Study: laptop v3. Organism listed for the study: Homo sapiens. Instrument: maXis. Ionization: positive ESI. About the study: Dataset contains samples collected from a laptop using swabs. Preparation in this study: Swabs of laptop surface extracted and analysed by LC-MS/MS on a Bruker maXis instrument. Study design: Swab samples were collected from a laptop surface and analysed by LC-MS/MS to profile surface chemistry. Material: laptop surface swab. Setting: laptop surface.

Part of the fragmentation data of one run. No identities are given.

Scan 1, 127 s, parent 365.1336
strong (>30%): 365.136
medium (5-30%): 167.069 167.096 168.077 181.103 206.076 209.081 210.114 220.073 243.109

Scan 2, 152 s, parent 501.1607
strong (>30%): 501.155
medium (5-30%): 122.036 137.060 143.059 225.117 257.129 267.150 283.158 307.089 317.084

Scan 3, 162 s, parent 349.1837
strong (>30%): 110.036 125.060 139.038 153.054 154.062 185.081 349.181
medium (5-30%): 155.032 170.059 186.082

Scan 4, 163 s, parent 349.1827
strong (>30%): 125.058 153.055 154.061 185.081 349.183
medium (5-30%): 110.036 111.046 139.038 167.074 170.057

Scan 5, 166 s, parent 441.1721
strong (>30%): 441.172
medium (5-30%): 133.090 137.026 185.038 203.048 241.141 243.082 251.123 252.126 294.154

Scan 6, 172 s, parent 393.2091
strong (>30%): 393.208
medium (5-30%): 149.024 162.096 163.077 181.059 252.106 290.145 330.038 331.156 349.199

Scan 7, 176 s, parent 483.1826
strong (>30%): 283.149 481.262 483.186
medium (5-30%): 221.055 265.085 266.149 281.129 285.116 295.157 299.111

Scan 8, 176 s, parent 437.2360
strong (>30%): 437.237
weak (<5%): 137.054 138.059 158.036 181.047 213.126 229.094 251.136 293.104 302.095

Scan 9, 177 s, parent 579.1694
strong (>30%): 167.071 283.152 579.171
medium (5-30%): 123.043 175.035 181.050 265.142 324.153 365.128 417.156

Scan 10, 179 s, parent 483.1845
strong (>30%): 137.061 481.263 483.185
medium (5-30%): 165.071 211.072 225.107 253.085 265.090 267.156 297.113

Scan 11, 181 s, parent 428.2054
strong (>30%): 184.074
medium (5-30%): 104.106 123.115 124.999 167.068 185.077 187.070 201.091 245.132 426.233

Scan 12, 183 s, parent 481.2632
strong (>30%): 137.059 223.070 225.115 237.088 253.082 265.088 267.158 297.113 481.260
medium (5-30%): 268.153

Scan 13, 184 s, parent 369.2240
strong (>30%): 351.219 367.203 369.225
medium (5-30%): 109.065 123.047 185.110 197.077 211.096 271.023 367.182

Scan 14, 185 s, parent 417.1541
strong (>30%): 167.070 181.047
medium (5-30%): 115.052 123.048 141.071 145.064 173.057 191.070 205.080 233.074

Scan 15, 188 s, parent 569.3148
strong (>30%): 569.315
medium (5-30%): 323.148
weak (<5%): 205.048 219.106 267.165 291.124 295.154 325.203 329.090 567.281

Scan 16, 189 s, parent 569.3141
strong (>30%): 569.317
medium (5-30%): 181.052 267.158 289.070 315.122 323.151 323.209 324.151
weak (<5%): 309.166 567.226

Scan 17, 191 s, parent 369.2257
strong (>30%): 148.050 149.059 218.129 236.139 367.208 369.226
medium (5-30%): 120.051 219.127 237.142 367.175

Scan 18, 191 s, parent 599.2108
strong (>30%): 167.068 181.050 205.046 417.150 599.219
medium (5-30%): 145.068 219.099 221.085 233.082 267.154

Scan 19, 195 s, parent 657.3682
strong (>30%): 657.365
medium (5-30%): 151.038 181.051 219.100 267.158
weak (<5%): 163.081 213.082 232.137 307.150 308.146

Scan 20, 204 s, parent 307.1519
strong (>30%): 307.148
medium (5-30%): 119.081 155.003 155.082 180.014 181.121 251.734 263.162 289.145 305.138

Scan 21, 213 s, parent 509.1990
strong (>30%): 181.050
medium (5-30%): 103.057 137.062 138.031 140.048 153.056 161.097 182.055 325.193 507.260

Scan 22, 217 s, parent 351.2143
strong (>30%): 333.203 351.214
medium (5-30%): 63.892 107.116 140.073 181.058 243.967 342.049 349.156 349.202

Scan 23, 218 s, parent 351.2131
strong (>30%): 351.213
medium (5-30%): 91.055 147.087 161.098 173.097 235.094 251.123 333.203 349.157 349.196

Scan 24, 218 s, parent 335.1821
strong (>30%): 221.074 335.183
medium (5-30%): 96.086 105.070 157.069 165.072 167.067 167.071 214.061 317.171

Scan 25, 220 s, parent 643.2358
strong (>30%): 167.072 173.057 181.050 184.074
medium (5-30%): 205.083 233.081 235.098 335.186 417.151 643.227

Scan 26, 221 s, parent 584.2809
strong (>30%): 184.073
medium (5-30%): 124.999 137.062 163.039 181.050 189.057 321.171 387.145 548.131 581.358

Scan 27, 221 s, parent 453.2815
strong (>30%): 451.231 451.265 453.281
medium (5-30%): 173.131 191.094 241.881 289.151 397.216 433.245 435.276

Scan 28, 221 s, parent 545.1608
strong (>30%): 545.159
medium (5-30%): 68.087 149.093 151.040 165.128 181.056 305.139 306.158 335.181 365.087

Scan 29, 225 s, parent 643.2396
strong (>30%): 167.071 181.050 184.072
medium (5-30%): 103.055 125.000 161.059 165.096 168.076 191.074 235.097

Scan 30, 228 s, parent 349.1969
strong (>30%): 349.198
medium (5-30%): 135.080 146.072 148.010 152.061 153.089 164.090 265.817 333.201 347.188

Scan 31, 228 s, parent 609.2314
strong (>30%): 117.071 131.045 167.069 184.074 187.070 189.056 412.155 607.317 609.232
medium (5-30%): 217.122

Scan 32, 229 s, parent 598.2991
strong (>30%): 184.073
medium (5-30%): 125.000 133.065 167.071 168.072 185.077 359.148 577.358 595.348 596.349

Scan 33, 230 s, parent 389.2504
strong (>30%): 389.249
medium (5-30%): 137.057 145.066 145.101 167.070 222.072 249.101 253.083 334.179 373.195

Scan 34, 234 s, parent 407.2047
strong (>30%): 251.124 389.196 407.201
medium (5-30%): 149.029 167.067 233.109 267.886 295.195 405.183 405.219

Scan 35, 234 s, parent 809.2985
strong (>30%): 167.071 173.058 181.050 385.128 387.143 613.234
medium (5-30%): 165.054 289.182 359.117 386.129

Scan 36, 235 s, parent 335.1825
strong (>30%): 335.181
medium (5-30%): 99.857 120.080 137.057 147.083 149.099 152.064 165.075 167.069 275.217

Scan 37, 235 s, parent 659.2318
strong (>30%): 181.051
medium (5-30%): 173.059 179.070 182.053 233.086 335.181 351.214 385.135 415.138 435.263

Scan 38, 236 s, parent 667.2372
strong (>30%): 351.209 440.151 667.231
medium (5-30%): 131.082 169.098 191.066 249.107 393.225 421.233 665.342

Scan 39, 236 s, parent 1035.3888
strong (>30%): 167.071 173.062 181.050 234.086 235.096 385.126 387.143 391.205 613.228 614.230

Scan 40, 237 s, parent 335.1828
strong (>30%): 335.183
medium (5-30%): 122.034 123.043 129.064 137.061 139.051 165.998 167.067 237.102 273.132

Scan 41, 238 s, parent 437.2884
strong (>30%): 435.231 437.285
medium (5-30%): 105.070 109.103 131.084 171.114 221.119 419.271 419.319 435.266

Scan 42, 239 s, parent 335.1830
strong (>30%): 335.183
medium (5-30%): 91.051 107.077 167.064
weak (<5%): 133.115 135.076 154.976 159.115 165.054 179.076

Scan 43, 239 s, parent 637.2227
strong (>30%): 173.053 184.073 187.076 325.197 335.181 375.227 440.140 536.334 635.370 637.218

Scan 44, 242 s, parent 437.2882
strong (>30%): 435.234 437.284
medium (5-30%): 147.088 167.070 179.062 228.035 281.170 417.261 419.278 435.270

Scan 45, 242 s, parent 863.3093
strong (>30%): 175.033 205.047 861.279 863.307
medium (5-30%): 133.064 167.069 184.082 208.068 435.246 453.153

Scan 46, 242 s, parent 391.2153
strong (>30%): 145.064 147.044 148.076 152.046 175.088 227.129 245.139 371.169 389.188 389.234

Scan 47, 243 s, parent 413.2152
strong (>30%): 167.072 411.193 413.215
medium (5-30%): 151.031 153.055 155.102 193.104 205.157 217.083 411.221

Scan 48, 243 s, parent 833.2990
strong (>30%): 175.037 205.046 833.297
medium (5-30%): 167.072 181.051 195.116 207.064 439.137 637.230 831.276

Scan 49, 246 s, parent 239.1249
strong (>30%): 105.032
medium (5-30%): 72.910 121.060 133.044 153.070 156.883 163.078 181.166 219.158 225.092

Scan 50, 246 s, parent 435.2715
strong (>30%): 435.268
medium (5-30%): 119.047 251.125 335.180 343.098 389.231 417.258 419.274 433.211 433.256

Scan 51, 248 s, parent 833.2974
strong (>30%): 175.036 205.048 831.280 833.297
medium (5-30%): 167.072 181.048 207.062 415.138 429.151 453.150

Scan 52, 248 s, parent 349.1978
strong (>30%): 349.198
medium (5-30%): 101.059 135.104 143.082 177.094 219.144 257.071 263.132 331.185 347.184

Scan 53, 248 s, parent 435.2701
strong (>30%): 435.271
medium (5-30%): 168.077 192.082 235.095 251.128 319.148 377.220 417.256 433.215 433.256

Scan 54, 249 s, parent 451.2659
strong (>30%): 335.182 451.265
medium (5-30%): 251.125 309.166 336.181 377.192 393.221 433.253 434.256 449.245

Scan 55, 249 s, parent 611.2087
strong (>30%): 153.055 167.068 181.051 191.072 267.099 295.095 323.092 324.094 355.116 609.337

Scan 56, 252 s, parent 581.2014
strong (>30%): 267.102 295.094 323.092 355.121 579.340
medium (5-30%): 151.037 153.054 201.056 235.078 523.321

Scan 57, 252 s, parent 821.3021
strong (>30%): 137.061 167.070 181.049 191.071
medium (5-30%): 165.055 179.070 180.076 182.052 327.124 343.120

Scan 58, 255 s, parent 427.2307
strong (>30%): 427.231
medium (5-30%): 97.065 119.084 133.105 143.085 167.085 184.071 231.813 425.217 425.249

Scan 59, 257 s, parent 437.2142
strong (>30%): 435.240 435.272 437.216
medium (5-30%): 97.063 145.100 165.061 167.071 184.908 223.089 419.266

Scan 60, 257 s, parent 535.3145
strong (>30%): 533.307 535.321
medium (5-30%): 159.118 249.142 251.129 290.212 295.151 309.163 449.248 517.308
